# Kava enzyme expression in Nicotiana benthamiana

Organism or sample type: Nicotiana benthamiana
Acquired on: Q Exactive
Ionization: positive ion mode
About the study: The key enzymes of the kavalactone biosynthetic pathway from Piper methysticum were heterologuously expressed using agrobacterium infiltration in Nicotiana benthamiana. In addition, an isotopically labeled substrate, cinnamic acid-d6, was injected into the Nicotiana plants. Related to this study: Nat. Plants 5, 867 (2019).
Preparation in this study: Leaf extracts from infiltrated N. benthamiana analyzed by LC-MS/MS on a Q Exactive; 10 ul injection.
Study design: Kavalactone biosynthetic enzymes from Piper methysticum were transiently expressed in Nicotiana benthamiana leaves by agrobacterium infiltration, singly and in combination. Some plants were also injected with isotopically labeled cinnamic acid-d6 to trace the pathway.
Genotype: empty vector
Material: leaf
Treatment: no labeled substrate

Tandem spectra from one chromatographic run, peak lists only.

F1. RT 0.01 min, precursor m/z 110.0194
m/e,Relative intensity
72.9370,3.5
77.9986,6.6
87.0039,100.0
96.0092,14.6

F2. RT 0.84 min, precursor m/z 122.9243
m/e,Relative intensity
56.9650,47.7
70.0125,21.6
79.0177,100.0
82.0136,2.3
88.0230,61.9
97.0284,3.4
100.0241,3.6

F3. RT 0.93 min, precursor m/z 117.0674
m/e,Relative intensity
70.0651,26.8
71.0684,100.0

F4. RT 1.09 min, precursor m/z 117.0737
m/e,Relative intensity
70.0651,28.0
71.0684,100.0
98.9840,7.5
117.0738,33.8

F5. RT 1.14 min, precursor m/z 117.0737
m/e,Relative intensity
70.0651,29.0
71.0684,100.0
98.9841,6.3
117.0739,32.9

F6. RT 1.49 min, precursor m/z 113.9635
m/e,Relative intensity
62.0238,3.8
68.0495,8.4
71.0290,100.0
72.9370,5.7
80.0343,23.9
86.0599,2.5
90.9477,2.6
100.0243,2.7

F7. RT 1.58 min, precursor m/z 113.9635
m/e,Relative intensity
62.0239,4.3
68.0495,24.7
71.0291,100.0
72.9371,7.1
80.0343,22.0
86.0600,3.7
90.9476,2.6
100.0244,3.1

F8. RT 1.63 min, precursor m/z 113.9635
m/e,Relative intensity
62.0237,3.2
68.0495,21.3
71.0291,100.0
72.9371,8.8
80.0343,25.2
86.0599,3.9
90.9475,3.2
100.0240,3.0

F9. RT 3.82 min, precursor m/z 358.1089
m/e,Relative intensity
135.0439,2.1
136.0475,2.0
145.0280,3.6
146.0313,4.0
163.0387,70.4
164.0420,100.0
165.0439,51.2
166.0466,42.8

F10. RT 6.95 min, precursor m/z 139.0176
m/e,Relative intensity
56.9650,100.0
97.9912,10.0
116.0362,5.3

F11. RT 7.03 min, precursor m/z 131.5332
m/e,Relative intensity
56.9649,2.5
60.0445,2.1
78.9986,3.8
79.0177,4.1
85.0475,2.5
86.0962,30.5
88.0040,100.0
88.0229,15.0
97.0094,50.0
100.0140,4.4
111.0200,5.1
115.9638,17.3
116.9719,4.4

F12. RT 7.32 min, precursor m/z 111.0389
m/e,Relative intensity
56.9649,14.8
59.9460,2.9
60.0445,3.5
71.9093,3.6
83.0491,7.7
87.0040,14.7
88.0041,100.0
88.0232,17.8
97.0094,72.0
98.9625,3.5

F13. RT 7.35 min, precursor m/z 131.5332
m/e,Relative intensity
78.9986,4.8
79.0177,4.0
86.0962,21.6
88.0040,100.0
97.0093,44.6
100.0141,4.0
111.0200,4.6
115.9638,17.5
116.9719,4.3

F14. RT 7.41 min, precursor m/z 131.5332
m/e,Relative intensity
56.9649,2.1
78.9986,4.2
79.0177,3.4
86.0962,22.6
88.0040,100.0
97.0093,46.3
100.0140,3.6
111.0200,4.9
115.9638,17.8
116.9718,4.7

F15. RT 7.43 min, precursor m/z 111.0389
m/e,Relative intensity
52.9479,3.6
56.9649,17.0
60.0445,4.3
78.0521,3.5
83.0491,8.9
87.0039,20.8
88.0041,100.0
97.0094,78.6
106.0146,5.2

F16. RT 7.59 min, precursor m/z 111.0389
m/e,Relative intensity
56.8967,3.2
56.9649,9.4
57.8916,3.0
68.0494,3.5
83.0492,6.0
87.0038,23.1
88.0041,94.9
88.0231,14.7
97.0094,100.0
98.0032,3.8
100.0116,4.6
106.0149,3.9

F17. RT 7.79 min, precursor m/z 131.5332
m/e,Relative intensity
78.9987,4.5
79.0177,3.1
86.0963,16.4
88.0040,100.0
97.0094,43.3
100.0140,4.1
111.0200,5.1
115.9639,17.1
116.9719,4.4

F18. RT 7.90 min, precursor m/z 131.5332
m/e,Relative intensity
78.9986,4.2
79.0177,3.1
86.0963,16.6
88.0040,100.0
97.0094,41.3
100.0140,4.3
111.0200,5.4
115.9638,17.9
116.9719,4.7

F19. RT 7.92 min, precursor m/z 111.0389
m/e,Relative intensity
50.0578,4.0
55.0544,4.7
82.9425,4.3
83.0487,4.5
87.0041,10.9
88.0041,90.0
88.0227,11.8
97.0094,100.0

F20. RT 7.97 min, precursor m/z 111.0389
m/e,Relative intensity
56.9649,8.5
75.9277,3.7
83.0492,4.4
87.0038,9.6
88.0041,100.0
97.0095,89.0
106.0149,6.2

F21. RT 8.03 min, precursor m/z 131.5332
m/e,Relative intensity
78.9986,4.6
79.0176,2.8
86.0962,14.9
88.0040,100.0
97.0093,41.7
100.0140,4.2
111.0200,5.4
115.9638,17.9
116.9718,4.5

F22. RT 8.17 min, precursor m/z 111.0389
m/e,Relative intensity
56.9650,6.4
70.0656,3.4
83.0490,4.0
87.0037,13.7
88.0040,100.0
97.0094,60.5

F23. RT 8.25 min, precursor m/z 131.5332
m/e,Relative intensity
78.9986,4.4
79.0177,2.7
86.0963,13.6
88.0041,100.0
97.0094,41.1
100.0140,4.1
111.0200,4.9
115.9639,16.7
116.9718,4.2

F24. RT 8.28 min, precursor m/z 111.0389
m/e,Relative intensity
56.9650,6.5
87.0038,9.9
88.0040,100.0
97.0094,95.9

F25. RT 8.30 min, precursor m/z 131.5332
m/e,Relative intensity
78.9986,4.6
79.0177,2.8
86.0963,14.3
88.0040,100.0
97.0094,46.2
100.0140,4.2
111.0200,4.8
115.9638,17.9
116.9718,4.2

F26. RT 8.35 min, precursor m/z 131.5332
m/e,Relative intensity
78.9986,4.1
79.0177,2.6
86.0963,13.3
88.0040,100.0
97.0094,42.0
100.0141,4.1
111.0200,5.1
115.9638,17.0
116.9719,4.4

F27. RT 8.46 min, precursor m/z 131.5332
m/e,Relative intensity
78.9986,4.5
79.0177,2.7
86.0963,13.3
88.0040,100.0
97.0094,42.5
100.0140,3.6
111.0200,5.4
115.9638,17.5
116.9719,4.0

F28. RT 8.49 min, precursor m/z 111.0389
m/e,Relative intensity
56.0225,4.3
56.9649,7.4
87.0038,22.5
88.0041,100.0
97.0096,85.1
106.0143,9.2

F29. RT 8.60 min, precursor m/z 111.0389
m/e,Relative intensity
55.0543,2.4
56.9649,6.3
60.0446,4.3
77.0126,2.1
78.9985,3.3
83.0490,5.7
83.0602,2.6
87.0039,16.0
88.0041,100.0
97.0094,61.7
100.0107,3.9
106.0146,3.9

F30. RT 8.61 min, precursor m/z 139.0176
m/e,Relative intensity
56.9650,100.0
94.0655,2.1
97.9910,8.0
121.0400,2.3
122.0682,5.8

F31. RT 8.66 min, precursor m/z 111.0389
m/e,Relative intensity
87.0041,6.0
88.0041,100.0
88.0229,17.3
97.0093,84.8

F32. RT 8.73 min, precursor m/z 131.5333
m/e,Relative intensity
78.9986,4.3
86.0963,14.7
88.0041,100.0
97.0094,60.5
100.0140,4.5
106.0146,2.3
111.0200,6.1
115.9639,20.4
116.9719,4.9

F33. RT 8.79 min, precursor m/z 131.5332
m/e,Relative intensity
78.9986,4.8
86.0963,12.9
88.0040,100.0
97.0094,44.7
100.0141,3.4
111.0200,4.2
115.9638,17.5
116.9719,4.8

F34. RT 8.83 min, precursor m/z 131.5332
m/e,Relative intensity
78.9986,4.7
79.0177,2.4
86.0963,12.2
88.0040,100.0
97.0094,43.5
100.0140,4.6
111.0200,4.6
115.9639,17.2
116.9719,4.3

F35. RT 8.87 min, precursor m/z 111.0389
m/e,Relative intensity
55.0544,4.5
56.9651,5.7
87.0037,11.0
88.0041,100.0
97.0095,88.5

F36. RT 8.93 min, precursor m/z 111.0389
m/e,Relative intensity
56.9650,6.5
83.0488,5.3
87.0039,9.8
88.0041,100.0
88.0851,4.5
97.0094,93.4

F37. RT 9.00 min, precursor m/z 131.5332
m/e,Relative intensity
78.9986,4.5
86.0963,11.3
88.0041,100.0
97.0094,42.9
100.0140,4.0
111.0200,4.7
115.9639,18.5
116.9718,4.5

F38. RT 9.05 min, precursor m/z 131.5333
m/e,Relative intensity
78.9986,4.7
86.0962,13.0
88.0040,100.0
97.0093,46.0
100.0139,4.4
111.0200,5.2
115.9638,19.1
116.9718,4.5

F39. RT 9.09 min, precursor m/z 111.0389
m/e,Relative intensity
55.0544,3.5
56.9649,8.4
60.0445,4.6
77.0126,2.3
78.9988,3.0
83.0490,6.4
83.0602,2.3
87.0040,16.1
88.0041,100.0
88.0230,13.1
97.0094,96.2
99.0129,2.6
100.0112,3.9
106.0145,5.9

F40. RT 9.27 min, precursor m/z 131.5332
m/e,Relative intensity
78.9986,4.3
79.0177,2.3
86.0963,12.0
88.0041,100.0
97.0094,44.8
100.0140,4.0
111.0200,5.2
115.9639,18.1
116.9719,4.7

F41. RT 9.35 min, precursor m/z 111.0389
m/e,Relative intensity
56.9649,6.7
65.0308,4.7
87.0041,24.3
88.0041,100.0
97.0096,71.3
106.0148,8.1

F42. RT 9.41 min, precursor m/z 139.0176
m/e,Relative intensity
56.9650,100.0
94.0650,5.1
97.9912,5.7
111.0553,2.2
116.0362,8.0
121.0393,2.1
122.0681,6.9

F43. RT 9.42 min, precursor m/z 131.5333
m/e,Relative intensity
78.9986,4.4
79.0177,2.4
86.0963,13.4
88.0040,100.0
97.0094,43.8
100.0140,4.1
111.0200,5.7
115.9639,18.8
116.9719,4.3

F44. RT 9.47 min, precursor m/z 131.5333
m/e,Relative intensity
78.9986,4.8
79.0177,2.3
86.0962,12.5
88.0040,100.0
97.0093,43.9
100.0140,3.7
111.0200,6.0
115.9638,18.1
116.9719,4.2

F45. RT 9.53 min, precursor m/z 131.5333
m/e,Relative intensity
78.9987,4.5
86.0963,12.3
88.0041,100.0
97.0094,43.6
100.0141,4.3
111.0201,5.4
115.9639,17.9
116.9719,4.6

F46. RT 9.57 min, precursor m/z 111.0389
m/e,Relative intensity
56.9649,7.3
83.0490,11.0
87.0037,8.5
88.0041,96.9
97.0094,100.0

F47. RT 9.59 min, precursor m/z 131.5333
m/e,Relative intensity
78.9986,4.4
79.0177,2.5
86.0963,13.8
88.0041,100.0
97.0094,44.1
100.0140,4.5
111.0200,5.7
115.9639,17.9
116.9719,4.4

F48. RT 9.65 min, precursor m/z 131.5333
m/e,Relative intensity
78.9986,4.4
79.0177,2.2
86.0963,15.3
88.0040,100.0
97.0094,45.9
100.0141,4.3
111.0200,6.0
115.9639,18.1
116.9719,4.7

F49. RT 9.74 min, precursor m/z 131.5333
m/e,Relative intensity
78.9986,4.3
79.0177,2.0
86.0963,13.8
88.0041,100.0
97.0094,44.7
100.0141,4.3
111.0200,6.0
115.9639,18.2
116.9719,4.4

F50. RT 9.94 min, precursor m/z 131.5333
m/e,Relative intensity
78.9987,4.6
79.0177,2.5
86.0963,13.6
88.0040,100.0
97.0094,45.6
100.0140,4.7
111.0200,6.0
115.9638,18.1
116.9719,4.6

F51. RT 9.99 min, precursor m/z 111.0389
m/e,Relative intensity
83.0493,11.0
87.0041,17.0
88.0041,100.0
97.0094,79.2

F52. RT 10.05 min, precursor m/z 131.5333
m/e,Relative intensity
78.9986,4.4
79.0177,2.6
86.0963,14.5
88.0041,100.0
97.0094,42.5
100.0141,4.3
111.0200,6.9
115.9639,17.2
116.9719,4.6

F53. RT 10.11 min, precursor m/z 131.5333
m/e,Relative intensity
78.9986,4.7
79.0177,2.2
86.0963,13.6
88.0041,100.0
97.0094,47.3
100.0142,3.6
111.0200,6.0
115.9639,17.7
116.9720,4.5

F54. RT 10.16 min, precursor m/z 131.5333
m/e,Relative intensity
78.9986,4.3
86.0963,14.3
88.0041,100.0
97.0094,45.5
100.0141,4.4
111.0200,6.1
115.9639,18.6
116.9719,4.6

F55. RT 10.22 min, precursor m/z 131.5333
m/e,Relative intensity
78.9986,4.2
85.0476,2.0
86.0963,14.7
88.0041,100.0
97.0094,46.4
100.0141,4.2
111.0200,6.0
115.9639,17.6
116.9719,4.6

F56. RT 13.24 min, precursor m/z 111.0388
m/e,Relative intensity
87.0040,85.3
88.0042,100.0
96.0089,8.4
97.0094,70.2
97.0651,4.1
99.0130,6.5

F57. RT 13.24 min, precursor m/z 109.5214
m/e,Relative intensity
72.9371,3.1
77.9986,8.1
86.0064,3.4
87.0040,100.0
96.0092,15.2

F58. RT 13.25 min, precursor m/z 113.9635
m/e,Relative intensity
58.0652,6.2
62.0237,3.0
71.0291,100.0
80.0343,31.7
91.0012,17.7
100.0057,3.0

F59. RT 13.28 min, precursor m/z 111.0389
m/e,Relative intensity
50.0758,3.3
51.0430,2.7
72.9369,5.0
87.0040,64.0
88.0040,100.0
96.0091,17.7
97.0093,70.6
99.0130,6.6

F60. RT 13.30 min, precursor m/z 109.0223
m/e,Relative intensity
70.9419,3.5
71.9402,2.3
74.9975,6.8
77.0009,6.6
84.0027,2.6
86.0062,100.0
87.0038,2.2
95.0115,12.9

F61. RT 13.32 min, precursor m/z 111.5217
m/e,Relative intensity
83.0492,3.9
87.0042,4.1
88.0040,100.0
89.0018,62.2
97.0094,64.5
98.0070,54.8

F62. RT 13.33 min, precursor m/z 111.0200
m/e,Relative intensity
57.0141,4.2
72.9370,6.1
87.0039,92.9
88.0041,100.0
96.0093,19.6
97.0096,65.9

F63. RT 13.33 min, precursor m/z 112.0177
m/e,Relative intensity
53.9172,4.1
59.4323,4.5
63.2551,3.5
69.7451,5.1
79.4975,6.8
88.5028,41.9
89.0018,100.0
93.3531,4.3
98.0071,55.8

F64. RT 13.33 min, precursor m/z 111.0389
m/e,Relative intensity
56.9650,4.7
60.0444,2.8
72.9370,5.6
77.9988,4.7
78.9985,2.8
83.0488,2.9
87.0039,78.8
88.0040,100.0
90.9474,3.4
96.0092,11.4
97.0094,74.5
99.0136,7.0
100.0111,3.1
106.0146,6.4

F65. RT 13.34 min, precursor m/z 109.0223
m/e,Relative intensity
70.9417,3.6
71.9402,2.8
74.9976,5.3
77.0010,5.5
86.0063,100.0
87.0040,2.6
95.0115,18.8
98.0133,3.5

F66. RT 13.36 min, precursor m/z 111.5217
m/e,Relative intensity
55.0543,3.0
56.9650,5.8
60.0445,3.8
83.0491,3.3
88.0041,100.0
89.0017,57.9
97.0095,67.8
98.0072,64.3
106.0148,5.3
107.0127,4.3

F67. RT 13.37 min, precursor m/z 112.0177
m/e,Relative intensity
67.0542,6.7
89.0018,100.0
98.0071,63.0

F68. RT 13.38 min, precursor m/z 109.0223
m/e,Relative intensity
70.9417,3.5
71.9403,2.1
74.9975,5.8
77.0009,7.4
84.0028,2.7
86.0063,100.0
87.0040,2.6
95.0116,15.6
98.0134,2.3

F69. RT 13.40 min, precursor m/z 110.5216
m/e,Relative intensity
72.9370,4.1
77.9986,7.0
87.0039,100.0
88.0039,5.4
96.0092,15.9
97.0094,4.2

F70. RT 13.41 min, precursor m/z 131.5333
m/e,Relative intensity
78.9986,4.1
86.0962,7.0
87.0039,8.5
88.0040,100.0
97.0093,53.7
100.0140,3.8
106.0146,2.1
111.0200,3.7
113.9634,3.8
115.9638,20.4
116.9719,4.6

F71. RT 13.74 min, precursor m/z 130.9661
m/e,Relative intensity
77.9986,13.5
79.0176,2.8
85.0475,2.2
87.0039,100.0
88.0040,38.6
88.0228,7.9
96.0091,5.9
97.0093,16.1
113.9634,28.7
115.9638,6.5

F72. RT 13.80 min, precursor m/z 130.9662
m/e,Relative intensity
77.9986,14.2
79.0177,2.8
85.0475,2.6
87.0039,100.0
88.0040,38.4
88.0228,9.0
96.0091,6.5
97.0093,15.7
113.9634,29.8
115.9638,6.2
